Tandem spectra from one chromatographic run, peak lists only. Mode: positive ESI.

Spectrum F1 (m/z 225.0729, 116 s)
84.961:7;98.987:5;105.034:10;137.024:6;138.963:12;151.039:9;152.047:5;152.951:5;156.973:22;157.976:6;158.987:6;166.958:12;167.071:10;173.049:6;174.985:100;175.985:8;176.981:15;181.017:5;184.969:56;194.988:5;197.013:6;201.051:6;202.014:6;202.982:5;215.021:15;217.037:10;219.067:8;223.096:6

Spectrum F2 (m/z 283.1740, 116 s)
89.057:14;95.052:7;105.033:15;133.084:6;137.059:21;143.006:6;151.039:10;156.974:6;161.015:6;167.064:6;179.038:6;181.016:22;197.048:11;199.027:62;215.023:10;215.059:20;217.038:100;218.044:12;223.026:8;223.093:13;225.092:10;227.053:8;231.052:12;233.069:13;234.950:14;235.050:78;237.036:13;239.034:7;241.039:20;259.046:24;260.053:7;260.916:7;261.028:6;265.033:10;269.918:11;277.059:7

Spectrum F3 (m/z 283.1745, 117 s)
84.960:6;89.060:14;105.035:7;137.060:19;143.003:10;151.038:7;153.020:7;153.068:6;155.036:6;161.016:7;173.047:7;179.030:6;181.017:20;191.062:6;197.013:7;197.048:10;199.027:51;215.023:13;215.056:11;217.038:100;218.046:6;219.052:7;223.094:12;225.114:9;231.054:7;234.952:11;235.050:52;237.035:16;240.056:5;241.039:18;244.931:9;259.051:28;260.915:7;265.033:8;265.143:7;277.059:9

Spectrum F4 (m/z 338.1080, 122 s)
95.051:13;137.061:13;153.060:12;197.009:10;207.055:11;215.023:17;217.036:17;235.049:29;258.897:11;258.964:18;260.024:16;269.916:14;275.046:21;276.909:24;287.036:12;290.898:16;294.918:66;295.918:15;296.919:19;305.056:18;308.906:13;312.930:46;314.933:13;331.214:12;338.106:100

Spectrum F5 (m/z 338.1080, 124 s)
137.061:24;179.004:11;185.084:14;197.011:9;199.027:14;215.021:15;217.039:10;221.071:9;235.049:18;258.962:13;260.028:13;261.034:9;275.048:9;276.907:27;287.039:10;294.917:72;295.915:9;308.906:9;312.927:46;313.926:13;314.927:15;338.107:100

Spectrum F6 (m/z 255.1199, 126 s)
105.043:4;117.000:2;158.926:4;161.058:2;174.981:3;176.939:3;181.086:2;193.057:2;197.010:2;198.932:7;212.924:2;215.026:5;216.941:15;217.940:2;218.937:2;221.075:2;230.929:2;234.951:100;235.951:11;236.949:8;252.961:34

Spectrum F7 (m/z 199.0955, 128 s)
91.055:6;93.068:6;95.048:14;105.036:12;105.071:5;106.992:7;107.050:5;108.020:5;111.084:5;125.005:16;138.963:14;140.960:7;141.023:5;145.020:6;151.042:22;152.953:7;153.018:5;154.028:5;155.037:7;156.972:39;158.970:19;169.060:6;171.034:6;173.048:9;174.982:100;175.978:15;176.981:74;177.982:5;179.004:7;188.973:5;189.046:7;191.055:5;192.986:12;194.991:34

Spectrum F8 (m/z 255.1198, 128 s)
98.987:3;105.032:5;117.000:2;135.081:2;137.063:2;152.974:2;153.018:3;158.928:2;169.053:3;170.985:2;174.985:3;176.937:3;187.081:2;189.006:2;198.931:15;203.060:2;205.095:2;212.931:2;216.938:17;217.036:2;217.930:2;218.937:5;234.951:100;235.049:3;235.952:9;236.949:13;248.943:3;252.960:32;255.121:4

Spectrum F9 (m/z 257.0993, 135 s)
116.995:6;121.065:5;139.075:7;142.997:5;146.998:7;153.053:6;155.037:5;158.926:7;167.038:6;167.069:6;168.035:6;169.049:8;173.048:8;174.985:5;175.030:6;176.937:11;181.086:5;183.065:5;185.077:7;194.907:6;194.948:7;195.057:7;197.047:5;198.929:15;212.923:6;216.941:21;217.041:15;219.055:5;230.929:8;234.951:100;235.048:9;235.949:14;236.952:17;248.939:9;252.960:38;254.960:6

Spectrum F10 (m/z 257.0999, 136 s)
109.066:5;139.073:5;149.059:5;153.055:7;158.927:5;169.049:4;174.988:5;176.937:6;181.047:6;185.038:6;185.078:8;187.053:5;194.908:5;195.061:4;198.930:5;199.067:4;207.055:5;211.054:5;212.920:7;213.077:5;215.024:5;216.940:12;217.047:5;217.071:7;218.942:5;221.038:4;225.046:4;230.929:5;234.951:100;235.951:12;236.949:11;239.048:5;248.939:11;252.957:31;253.957:4;254.957:10

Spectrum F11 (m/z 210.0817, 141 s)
77.039:9;84.961:35;91.054:6;104.959:5;105.034:17;105.070:6;119.086:5;124.975:5;133.980:14;134.948:5;138.964:18;140.980:5;142.987:14;149.060:19;151.069:6;156.974:44;158.968:9;158.991:13;170.963:7;172.968:10;174.984:100;175.984:5;176.981:16;184.968:31;192.995:5;194.991:14;199.071:6

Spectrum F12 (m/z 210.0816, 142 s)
84.960:15;104.959:7;105.035:14;107.048:6;109.067:7;120.953:7;133.980:18;134.945:7;135.083:5;138.965:20;142.983:25;149.062:9;156.957:6;156.975:29;158.973:9;161.014:8;166.967:6;170.962:7;174.984:100;175.027:5;175.986:6;176.980:16;184.970:25;186.969:8;194.911:5;194.989:5;202.984:5

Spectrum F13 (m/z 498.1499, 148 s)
115.039:4;133.050:6;153.054:18;154.061:9;167.070:4;169.046:4;170.057:7;177.008:3;185.081:100;186.084:11;194.058:5;197.080:7;201.008:4;209.080:8;219.015:3;223.055:5;227.091:7;237.028:5;251.094:3;251.125:22;252.129:4;259.065:10;263.091:4;267.119:8;268.073:9;281.102:5;281.136:9;283.116:4;283.150:6;301.090:3;313.058:5;317.085:13;351.103:5;369.117:5;403.089:9;471.108:6

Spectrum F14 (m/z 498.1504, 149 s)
97.027:3;133.049:3;153.055:18;154.062:5;167.070:3;170.056:7;177.006:3;185.080:100;186.084:9;194.057:3;197.080:6;209.080:6;219.017:5;223.054:3;227.092:5;232.061:4;237.029:4;251.125:15;252.128:3;259.065:10;263.090:3;267.119:3;268.069:6;277.103:3;281.103:3;281.135:4;283.114:3;283.153:3;301.061:3;313.060:4;317.087:11;333.050:3;351.101:3;403.092:12;445.100:3;471.109:3

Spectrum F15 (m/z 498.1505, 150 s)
87.044:4;97.028:3;115.039:3;125.060:3;133.050:4;153.055:23;154.061:7;158.997:3;170.057:7;177.008:3;185.081:100;186.084:8;197.080:5;201.007:3;203.024:3;206.056:3;209.080:6;211.055:3;219.017:5;223.055:6;227.091:7;237.029:4;241.140:3;251.126:12;259.064:8;268.071:10;281.102:3;281.136:4;283.152:4;301.059:4;313.059:5;317.084:7;351.059:3;403.092:10;445.102:4;471.112:4

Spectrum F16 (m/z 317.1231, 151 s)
102.091:3;105.034:43;139.074:4;149.060:100;150.063:9;152.046:9;153.054:9;154.063:3;164.046:3;166.063:5;167.071:17;169.051:3;170.057:6;178.062:15;179.034:7;181.086:10;182.056:39;183.064:4;184.073:4;185.081:8;192.077:6;193.050:4;194.057:35;195.061:7;196.072:4;197.080:35;204.080:3;209.082:10;219.062:6;220.073:5;221.081:3;223.059:4;235.098:5;243.054:5;251.093:3;263.091:5

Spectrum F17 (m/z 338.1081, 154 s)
179.009:21;183.078:23;213.043:18;225.043:19;237.032:26;243.055:20;258.960:33;271.094:20;294.918:100;312.931:65;314.932:26;321.129:23;336.177:22;338.108:97

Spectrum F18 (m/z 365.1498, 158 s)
180.045:2;198.057:1;199.063:1;217.075:2;226.051:1;243.053:3;251.075:1;261.065:2;277.094:1;279.087:1;305.157:36;306.163:4;335.050:5;347.169:4;353.061:5;363.074:2;363.163:100

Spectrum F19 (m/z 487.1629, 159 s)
209.078:39;210.082:5;226.026:2;241.141:3;243.056:1;261.065:2;267.120:3;299.147:1;301.073:100;302.076:17;303.072:4;319.082:1;485.204:1

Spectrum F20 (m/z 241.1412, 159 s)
91.056:8;95.088:4;97.065:5;105.071:6;111.030:12;119.084:4;126.055:100;127.059:9;128.060:3;135.080:4;137.098:4;140.043:5;146.998:4;151.043:4;153.025:5;157.010:4;161.097:4;167.039:6;169.053:4;171.034:9;175.029:4;179.073:4;181.052:13;183.035:4;189.042:6;197.050:9;199.064:29;203.061:6;205.074:4;207.036:8;215.060:11;217.075:56;225.045:22;233.070:15;235.086:6;241.141:54

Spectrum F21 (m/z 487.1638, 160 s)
209.078:40;210.083:4;211.096:1;217.075:2;225.043:1;226.026:4;231.061:1;241.141:3;243.055:4;261.066:7;267.122:3;279.085:2;281.135:2;299.082:1;299.145:2;301.073:100;302.076:17;303.071:6;319.080:1;428.851:2;429.144:1;485.168:1;485.203:2

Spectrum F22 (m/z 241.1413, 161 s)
83.037:4;95.051:4;95.088:5;105.070:4;107.086:5;109.066:6;111.033:12;119.083:4;121.063:4;123.080:13;126.055:100;127.058:10;131.002:4;131.086:5;135.080:4;151.075:4;153.019:5;159.067:5;161.096:4;165.092:4;167.039:8;171.032:4;181.053:10;189.044:6;197.047:10;199.064:23;201.046:4;203.058:6;207.029:6;215.060:20;217.074:44;225.041:8;233.070:20;235.083:5;239.129:4;241.140:35

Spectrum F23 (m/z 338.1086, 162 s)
145.100:15;159.050:15;183.026:17;199.064:17;209.081:18;215.023:21;215.059:37;217.072:47;219.053:15;223.060:20;225.040:15;231.052:18;233.069:56;241.078:15;243.052:57;247.093:19;257.074:16;258.895:16;258.965:19;261.064:59;267.048:24;271.099:16;276.908:29;277.035:16;277.107:25;279.077:22;283.087:15;294.918:72;303.045:20;308.899:22;312.929:41;336.178:18;338.111:100

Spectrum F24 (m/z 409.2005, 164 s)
105.035:1;106.030:1;123.046:1;124.040:1;139.041:1;149.060:1;173.061:1;195.027:1;227.057:1;229.074:1;231.087:1;233.074:1;235.088:1;237.109:1;245.071:1;249.108:1;251.080:1;261.062:1;263.085:1;268.078:2;285.067:1;311.046:1;321.123:1;323.120:1;345.188:4;347.171:4;349.207:1;370.884:3;391.194:94;392.198:18;393.203:3;407.189:50;409.200:100

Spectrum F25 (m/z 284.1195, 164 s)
81.071:4;123.080:5;126.056:6;137.061:6;149.096:5;161.096:4;163.023:4;167.108:4;171.032:6;177.137:8;181.051:4;197.050:8;199.059:4;209.048:5;213.043:4;215.032:4;215.062:9;217.072:8;227.058:8;229.086:4;233.070:13;234.960:7;239.066:4;241.071:4;243.055:7;244.939:5;245.071:4;247.139:8;252.967:4;257.066:4;261.063:4;262.945:4;265.142:100;266.147:14;282.140:15;284.120:41

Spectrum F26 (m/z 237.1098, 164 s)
81.073:7;91.055:9;95.050:7;98.973:6;105.034:7;116.988:6;133.066:5;147.041:6;151.040:10;171.035:8;174.986:6;175.027:6;179.037:5;184.970:7;189.042:10;198.932:13;215.019:6;215.063:6;216.941:21;227.064:6;234.952:100;237.113:10

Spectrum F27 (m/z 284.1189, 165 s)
84.960:6;97.063:4;98.976:3;105.033:3;109.066:3;119.085:5;121.065:3;126.059:5;151.044:3;155.040:3;168.025:3;177.139:10;181.052:4;183.032:3;189.047:3;191.111:4;203.054:3;215.024:5;215.060:8;217.073:4;227.057:3;229.070:3;233.071:4;234.948:4;235.139:3;239.065:4;244.935:3;245.075:5;247.140:4;257.070:3;262.945:3;265.143:100;266.114:3;266.147:25;282.142:13;284.119:30

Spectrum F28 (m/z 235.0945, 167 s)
95.053:44;95.086:32;98.978:38;105.035:28;105.070:36;109.065:28;123.081:28;133.018:34;147.035:28;149.097:30;150.129:28;172.049:30;181.009:28;183.035:30;189.044:27;189.088:30;194.949:44;197.016:29;198.931:100;203.066:26;207.021:29;215.027:73;215.057:32;216.943:65;217.939:30;233.070:31;235.095:66

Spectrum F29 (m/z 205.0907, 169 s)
84.961:11;100.992:41;105.044:6;112.990:5;113.035:17;116.994:9;117.039:9;119.002:54;124.990:9;126.045:25;133.017:5;134.997:6;135.051:9;137.014:24;138.046:5;139.052:58;143.001:13;145.018:55;147.045:5;148.060:12;151.030:5;156.979:5;161.011:5;161.065:68;163.029:100;174.986:16;177.043:8;179.023:9;181.038:65;183.078:42;184.971:12;189.044:33;195.051:5;197.011:7;201.043:5;205.090:13

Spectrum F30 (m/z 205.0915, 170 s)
84.961:25;95.050:6;98.986:10;100.991:35;105.034:8;113.037:18;116.996:8;117.039:6;119.002:32;119.088:9;121.066:8;126.044:18;133.025:7;137.012:38;138.964:8;139.052:43;143.000:9;145.017:44;148.059:14;151.029:6;156.975:17;158.988:6;159.033:6;161.012:15;161.065:64;163.028:100;174.986:31;177.046:11;181.018:10;181.039:74;182.040:6;183.077:29;184.970:13;189.044:30;197.014:8;205.090:15

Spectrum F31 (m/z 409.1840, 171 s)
349.184:28;350.188:4;391.194:2;407.190:100;409.188:9

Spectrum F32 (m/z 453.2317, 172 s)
137.060:1;149.060:1;181.049:1;231.056:1;249.111:1;251.086:1;251.125:1;265.105:1;267.160:1;273.076:1;283.152:1;321.123:1;339.113:1;349.183:1;389.216:1;391.196:2;409.177:1;435.221:70;436.226:15;437.228:2;451.215:30;453.233:100

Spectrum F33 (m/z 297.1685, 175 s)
84.961:2;105.035:3;107.049:3;119.085:3;123.119:3;135.081:5;137.059:7;145.052:3;145.101:3;147.041:3;149.059:6;150.066:3;151.039:3;153.053:3;167.022:3;179.002:3;181.049:9;197.015:4;213.045:4;215.022:4;217.072:3;219.018:4;225.093:5;229.075:3;231.056:10;233.072:3;235.088:3;239.123:4;243.089:2;249.060:3;255.056:3;258.962:4;279.156:7;295.116:8;295.152:12;297.168:100

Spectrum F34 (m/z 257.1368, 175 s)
95.050:14;98.987:10;99.044:7;102.094:17;107.088:11;109.066:8;111.081:26;119.086:11;123.117:12;125.060:9;147.083:7;151.040:7;157.018:8;159.069:8;171.032:9;179.064:7;188.039:8;195.047:23;198.931:17;202.103:11;203.058:13;209.051:8;215.064:7;216.942:13;217.075:13;229.077:9;231.058:15;234.954:100;235.950:12;236.949:12;245.034:7;249.063:7;252.959:26;253.957:8;254.960:8;255.117:8

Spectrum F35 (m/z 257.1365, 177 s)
102.093:7;107.086:8;109.067:7;111.081:12;121.103:7;137.098:6;139.008:7;149.095:6;153.024:6;157.017:12;171.032:11;175.028:17;175.067:6;185.048:6;189.044:13;193.039:27;195.034:26;197.077:8;203.060:6;209.080:6;213.044:51;214.045:7;215.052:6;215.077:8;217.068:15;219.059:10;231.055:100;232.058:13;233.056:6;234.950:15;235.050:8;235.069:7;248.111:8;249.065:24;250.070:7;252.964:7

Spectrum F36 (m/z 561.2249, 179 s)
213.045:11;231.055:39;232.059:3;249.066:64;250.069:6;251.068:1;267.076:2;311.147:1;387.135:100;388.138:18;389.141:3;405.146:6;406.149:1

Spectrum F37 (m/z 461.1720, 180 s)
195.033:2;211.066:1;213.044:13;229.075:4;231.055:42;232.057:3;233.060:1;241.104:1;247.086:8;249.066:49;250.068:4;251.069:1;267.078:1;271.115:2;287.082:43;288.085:4;289.085:1;305.092:100;306.095:15;307.097:2;323.104:1

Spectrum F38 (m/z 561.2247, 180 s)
213.044:13;231.055:47;232.058:4;249.066:81;250.069:7;251.068:2;267.076:3;271.116:1;289.062:1;305.094:1;311.146:1;337.108:2;387.135:100;388.138:17;389.142:4;405.145:5

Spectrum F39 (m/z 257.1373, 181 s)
93.070:13;95.050:14;107.085:16;119.085:15;131.003:14;133.101:12;145.103:19;149.015:20;157.017:19;159.034:12;159.081:14;169.056:13;171.030:16;173.093:12;175.031:12;175.065:22;181.050:21;187.066:12;189.044:19;193.040:26;193.077:18;195.034:27;199.064:18;205.075:22;213.045:40;214.044:13;217.074:26;223.086:14;231.055:100;233.072:20;234.952:27;235.087:27;236.951:12;249.066:23;252.967:14;257.139:65

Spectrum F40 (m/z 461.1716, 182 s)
99.045:12;115.040:14;123.117:10;159.067:16;181.050:12;199.063:10;209.117:10;215.059:17;216.123:100;217.077:26;217.129:11;224.095:17;225.111:31;231.056:32;233.073:23;235.085:59;241.075:10;246.136:21;247.086:11;249.069:29;254.133:17;257.073:13;257.137:17;259.088:19;263.084:10;267.158:20;273.102:18;275.083:19;277.101:16;285.076:10;291.112:12;299.111:13;305.091:16;317.102:11;317.124:12;459.206:12

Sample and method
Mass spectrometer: impact
Method: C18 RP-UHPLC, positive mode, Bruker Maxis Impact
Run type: blank
Title: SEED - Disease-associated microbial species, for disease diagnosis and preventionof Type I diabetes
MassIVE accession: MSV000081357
